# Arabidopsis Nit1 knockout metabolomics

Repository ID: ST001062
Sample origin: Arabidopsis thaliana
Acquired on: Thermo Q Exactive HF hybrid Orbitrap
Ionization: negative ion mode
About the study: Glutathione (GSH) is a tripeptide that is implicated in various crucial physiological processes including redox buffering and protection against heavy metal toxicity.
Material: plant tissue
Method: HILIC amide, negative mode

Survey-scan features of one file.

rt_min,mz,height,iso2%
6.40,668.261,3.9e5,-
6.40,356.102,3.6e5,20
6.41,212.075,3.8e6,-
6.41,99.044,4.9e5,-
6.42,528.176,9.9e5,-
6.42,145.991,7.1e5,-
6.42,353.109,3.4e5,-
6.43,423.094,2.0e6,4
6.43,335.135,1.5e6,-
6.43,258.062,1.0e6,-
6.43,228.037,9.1e5,-
6.43,100.932,6.7e5,-
6.43,396.115,4.6e5,-
6.43,179.055,3.4e5,-
6.43,144.029,2.9e6,-
6.43,91.002,2.0e6,-
6.43,609.147,7.7e5,13
6.43,804.205,7.6e5,11
6.43,179.107,4.5e5,-
6.44,223.097,8.4e5,-
6.44,327.130,4.6e5,-
6.44,84.777,3.1e5,-
6.44,429.213,3.1e5,-
6.45,546.177,2.2e6,4
6.45,351.120,2.0e6,3
6.45,414.116,8.7e5,-
6.45,500.157,7.4e5,-
6.45,100.003,5.7e5,-
6.45,323.135,5.4e5,-
6.46,144.029,3.0e6,-
6.46,336.058,9.9e5,-
6.46,473.167,6.8e5,-
6.46,695.214,3.8e5,-
6.47,166.017,1.3e6,5
6.47,429.177,4.2e5,-
6.48,99.044,9.8e5,-
6.48,473.203,4.2e5,-
6.49,128.034,4.1e6,-
6.49,353.073,9.3e5,-
6.49,419.092,6.4e5,-
6.50,133.050,1.7e6,-
6.50,252.147,5.9e5,-
6.50,112.984,3.0e5,-
6.50,236.005,1.6e6,1
6.50,264.088,9.3e5,-
6.50,189.857,4.0e5,-
6.50,432.101,3.7e5,-
6.50,325.078,3.2e5,-
6.51,369.083,1.1e6,-
6.51,363.109,3.1e5,-
6.52,404.070,6.4e5,8
6.52,279.027,3.8e5,-
6.54,343.067,8.6e5,-
6.54,442.129,5.8e5,-
6.54,310.068,3.6e5,-
6.55,247.072,2.0e6,-
6.55,187.860,6.9e5,-
6.55,546.177,3.3e5,-
6.55,257.819,1.7e6,-
6.56,255.822,1.9e6,-
6.56,96.959,6.3e5,-
6.56,259.816,5.8e5,-
6.56,310.034,4.0e5,-
6.56,193.815,3.5e5,-
6.56,71.012,3.5e5,-
6.57,205.839,9.6e5,-
6.57,207.836,8.4e5,-
6.58,285.062,4.3e6,-
6.58,96.959,2.7e6,-
6.58,320.959,4.6e5,-
6.58,215.868,3.5e5,-
6.58,241.002,3.4e5,-
6.58,351.120,4.7e6,2
6.58,111.008,2.2e6,-
6.58,123.026,1.6e6,-
6.58,91.002,1.6e6,-
6.58,354.156,1.6e6,-
6.58,572.061,1.0e6,17
6.58,123.029,8.8e5,-
6.58,100.932,6.9e5,-
6.58,241.047,4.6e5,-
6.58,717.217,4.0e5,-
6.58,134.864,3.1e5,-
6.59,71.012,1.1e6,-
6.59,226.012,1.0e6,-
6.59,496.097,7.5e5,-
6.59,548.178,7.3e5,-
6.59,371.099,6.3e5,-
6.59,245.007,5.0e5,-
6.59,369.083,4.5e5,-
6.59,227.056,4.3e5,-
6.59,477.080,3.6e5,-
6.59,279.051,3.1e5,-
6.59,310.130,3.0e5,-
6.60,142.998,4.7e6,-
6.60,263.023,4.2e6,-
6.60,427.161,2.9e6,-
6.60,471.151,1.8e6,-
6.60,609.147,1.6e6,-
6.60,317.101,1.4e6,30
6.60,158.045,1.3e6,-
6.60,563.178,6.8e5,-
6.60,133.013,6.0e5,-
6.60,214.072,4.9e5,-
6.60,645.124,4.5e5,-
6.60,275.072,4.5e5,-
6.61,250.094,1.2e6,6
6.61,273.075,1.2e6,-
6.61,179.038,5.1e5,-
6.61,367.094,9.7e5,-
6.61,139.998,4.0e5,-
6.62,220.028,1.4e6,-
6.62,373.081,9.7e5,-
6.63,80.974,9.4e5,-
6.63,82.971,5.1e5,-
6.64,70.945,7.7e5,-
6.64,72.942,6.1e5,-
6.64,191.034,1.5e6,-
6.64,179.107,1.1e6,-
6.64,362.065,4.0e5,-
6.64,103.002,3.9e5,-
6.64,375.069,3.7e5,-
6.64,185.022,3.2e5,-
6.65,129.018,4.7e6,-
6.65,223.097,2.2e6,-
6.65,175.024,2.0e6,-
6.65,353.172,1.1e6,-
6.65,176.074,9.6e5,-
6.65,163.024,9.4e5,-
6.65,219.014,9.1e5,-
6.65,441.117,7.6e5,-
6.65,551.178,6.8e5,-
6.65,185.031,6.3e5,-
6.65,96.968,5.0e5,-
6.65,331.117,4.7e5,-
6.65,389.124,4.7e5,-
6.65,84.777,4.0e5,-
6.65,236.929,3.8e5,-
6.65,395.192,3.6e5,-
6.65,255.035,3.6e5,-
6.65,349.187,3.5e5,-
6.65,172.061,3.2e5,-
6.65,475.219,3.1e5,-
6.66,134.894,4.2e6,-
6.66,92.927,2.7e6,-
6.66,112.987,2.5e6,-
6.66,208.934,2.4e6,-
6.66,145.013,2.1e6,-
6.66,94.924,2.0e6,-
6.66,85.028,1.9e6,-
6.66,109.028,1.8e6,-
6.66,183.029,1.7e6,-
6.66,136.891,1.6e6,-
6.66,775.188,1.5e6,-
6.66,204.030,1.3e6,-
6.66,228.037,1.3e6,-
6.66,215.032,1.3e6,-
6.66,210.931,1.2e6,-
6.66,277.068,1.2e6,-
6.66,120.011,1.1e6,-
6.66,190.035,1.1e6,-
6.66,335.135,1.1e6,-
6.66,147.029,9.2e5,-
6.66,182.031,9.0e5,-
6.66,87.007,8.9e5,-
6.66,265.066,8.8e5,-
6.66,115.002,8.5e5,-
6.66,252.008,8.4e5,-
6.66,200.056,7.9e5,-
6.66,181.017,7.8e5,-
6.66,132.044,7.6e5,-
6.66,405.078,6.9e5,-
6.66,313.045,6.7e5,-
6.66,112.039,6.0e5,-
6.66,247.119,5.9e5,-
6.66,777.186,5.6e5,-
6.66,341.125,5.4e5,-
6.66,217.029,5.0e5,-
6.66,183.015,4.8e5,-
6.66,135.894,4.8e5,-
6.66,154.849,4.8e5,-
6.66,231.098,4.1e5,-
6.66,139.039,4.0e5,-
6.66,216.051,4.0e5,-
6.66,73.028,3.8e5,-
6.66,254.005,3.8e5,-
6.66,457.245,3.6e5,-
6.66,245.043,3.5e5,-
6.66,154.998,3.5e5,-
6.66,85.767,3.1e5,-
6.67,111.008,5.0e6,-
6.67,100.003,5.0e6,-
6.67,164.835,4.6e6,-
6.67,345.083,4.4e6,-
6.67,71.013,3.0e6,-
6.67,259.082,2.8e6,-
6.67,72.992,2.6e6,-
6.67,289.130,2.3e6,-
6.67,317.101,2.3e6,38
6.67,254.015,2.1e6,-
6.67,149.045,2.1e6,-
6.67,354.156,1.8e6,-
6.67,214.996,1.7e6,-
6.67,101.023,1.6e6,-
6.67,369.096,1.5e6,-
6.67,535.146,1.5e6,-
6.67,408.079,1.3e6,-
6.67,172.007,1.2e6,-
6.67,158.846,1.2e6,-
6.67,355.104,1.1e6,-
6.67,338.089,1.1e6,-
6.67,233.031,1.1e6,-
6.67,153.868,1.1e6,-
6.67,317.124,1.0e6,-
6.67,548.178,1.0e6,-
6.67,341.088,9.5e5,-
6.67,188.092,9.3e5,-
6.67,152.011,9.2e5,-
6.67,447.151,8.9e5,-
6.67,366.096,8.3e5,-
6.67,241.047,8.2e5,-
6.67,83.013,7.5e5,-
6.67,403.161,7.2e5,-
6.67,245.007,7.0e5,-
6.67,312.073,6.7e5,-
6.67,113.023,6.2e5,-
6.67,189.076,6.2e5,-
6.67,216.993,5.8e5,-
6.67,231.064,5.5e5,-
6.67,155.865,5.4e5,-
6.67,426.214,5.4e5,-
6.67,108.901,5.3e5,-
6.67,156.846,4.9e5,-
6.67,517.184,4.9e5,-
6.67,277.122,4.8e5,-
6.67,245.067,4.5e5,-
6.67,166.832,4.2e5,-
6.67,329.015,4.1e5,-
6.67,513.089,4.1e5,-
6.67,120.995,3.9e5,-
6.67,563.178,3.8e5,-
6.67,149.023,3.8e5,-
6.67,317.070,3.7e5,-
6.67,503.250,3.6e5,-
6.67,84.768,3.5e5,-
6.67,121.028,3.5e5,-
6.67,235.028,3.3e5,-
6.67,240.051,3.3e5,-
6.67,289.057,3.2e5,-
6.67,377.146,3.2e5,-
6.67,303.036,3.1e5,-
6.67,71.265,1.9e6,-
6.67,108.021,1.8e6,-
6.67,507.100,1.2e6,-
6.67,71.266,1.0e6,-
6.67,499.219,4.7e5,-
6.67,263.117,4.6e5,-
6.67,125.023,4.6e5,-
6.67,319.031,3.9e5,-
6.67,108.018,3.8e5,-
6.68,100.003,4.6e6,-
6.68,631.153,3.0e6,6
6.68,89.023,2.9e6,-
6.68,255.822,1.5e6,-
6.68,257.819,1.4e6,-
6.68,201.802,1.4e6,-
6.68,143.034,8.9e5,-
6.68,203.056,8.5e5,-
6.68,459.079,8.2e5,-
6.68,263.077,7.6e5,-
6.68,540.140,6.8e5,-
6.68,132.867,6.1e5,-
6.68,625.142,5.9e5,-
6.68,193.815,5.6e5,-
6.68,259.816,5.2e5,-
6.68,537.111,4.3e5,-
6.68,281.070,3.5e5,-
6.68,523.148,3.2e5,-
6.68,378.156,3.0e5,-
6.69,348.057,3.0e6,-
6.69,480.119,2.3e6,-
6.69,445.903,8.9e5,-
6.69,447.901,8.1e5,-
6.69,231.931,6.0e5,-
6.69,152.001,8.4e5,-
6.69,205.839,8.2e5,-
6.69,444.115,3.9e5,-
6.70,337.104,1.2e6,-
6.70,207.836,6.7e5,-
6.71,321.092,4.0e5,-
6.71,358.995,3.8e5,-
6.71,181.837,3.6e5,-
6.72,108.901,1.2e6,-
6.72,110.898,8.2e5,-
6.72,135.920,4.1e5,-
6.72,350.073,3.2e5,-
6.72,91.002,1.8e6,-
6.72,147.065,4.9e5,-
6.72,310.115,3.1e5,-
6.73,463.049,1.3e6,-
6.73,118.930,6.5e5,-
6.73,219.014,6.1e5,-
6.74,130.957,8.7e5,-
6.75,203.082,2.1e6,-
6.75,253.002,3.5e5,-
6.75,124.990,3.0e6,4
6.75,287.044,1.5e6,6
6.75,143.045,5.7e5,-
6.75,327.130,5.1e5,-
6.75,371.006,3.0e5,-
6.76,248.033,3.8e6,6
6.76,233.078,9.3e5,-
6.76,415.956,3.2e5,-
6.76,331.995,3.1e5,-
6.78,739.211,4.2e5,-
6.78,378.204,3.4e5,-
6.79,453.213,3.1e5,-
6.80,128.984,5.9e5,-
6.81,128.034,2.6e6,-
6.81,343.107,8.2e5,-
6.83,129.962,3.0e6,-
6.84,339.109,7.7e5,-
6.84,377.065,5.4e5,-
6.85,61.987,1.9e6,-
6.85,128.986,1.1e6,-
6.85,403.125,3.7e5,-
6.88,130.086,1.0e6,-
6.89,128.984,1.6e6,-
6.89,478.088,1.5e6,-
6.89,562.050,7.1e5,20
6.89,214.048,3.9e5,-
6.90,130.086,1.2e6,-
6.91,800.652,8.6e5,84
6.92,632.729,3.8e6,57
6.92,716.691,1.9e6,58
6.92,384.840,7.9e5,-
6.92,552.764,6.3e5,-
6.92,468.801,5.9e5,-
6.92,300.878,5.8e5,-
6.92,74.220,5.0e5,-
6.92,884.614,4.2e5,73
6.92,636.726,3.7e5,-
6.97,91.002,1.6e6,-
6.97,385.114,3.7e5,-
6.97,352.104,1.3e6,3
6.98,449.142,3.1e5,-
6.98,169.040,3.1e5,-
7.01,61.987,1.7e6,-
7.03,181.071,6.8e5,-
7.03,327.130,5.0e5,3
7.03,351.157,4.4e5,-
7.03,325.108,3.2e5,-
7.04,101.023,4.8e5,-
7.04,389.112,3.4e5,-
7.04,277.119,3.1e5,-
7.05,61.987,1.9e6,-
7.06,341.124,5.4e5,2
7.06,145.949,5.4e5,-
7.07,130.086,3.8e6,-
7.07,266.088,3.5e6,2
7.07,158.045,2.8e6,-
7.07,119.034,2.5e6,1
7.07,220.082,2.0e6,1
7.07,133.050,1.9e6,-
7.07,142.998,1.5e6,-
7.07,351.177,1.3e6,3
7.07,219.014,1.0e6,2
7.07,214.048,1.0e6,9
7.07,101.023,8.4e5,-
7.07,593.173,3.7e5,-
7.08,100.039,3.6e5,-
7.10,351.069,1.0e6,8
7.10,145.949,4.7e5,-
7.13,158.045,4.8e6,-
7.13,196.028,2.9e6,5
7.13,330.120,2.4e6,2
7.13,75.007,2.0e6,-
7.13,352.104,1.8e6,3
7.13,129.018,7.2e5,-
7.13,71.013,5.2e5,-
7.13,379.136,3.9e5,-
7.13,111.008,3.4e5,-
7.14,189.040,4.1e6,1
7.14,61.987,3.5e6,-
7.14,75.007,3.3e6,-
7.14,142.998,3.2e6,1
7.14,99.008,8.8e5,-
7.14,100.932,3.6e5,-
7.16,296.099,2.0e6,-
7.16,158.969,5.2e5,-
7.16,341.109,3.5e5,5
7.17,340.126,5.9e5,-
7.17,175.960,4.0e5,-
7.18,71.013,8.0e5,-
7.18,224.023,4.5e5,-
7.18,371.120,3.9e5,-
7.19,269.088,8.6e5,-
7.19,216.051,6.2e5,-
7.19,129.018,5.6e5,-
7.20,99.008,6.2e5,-
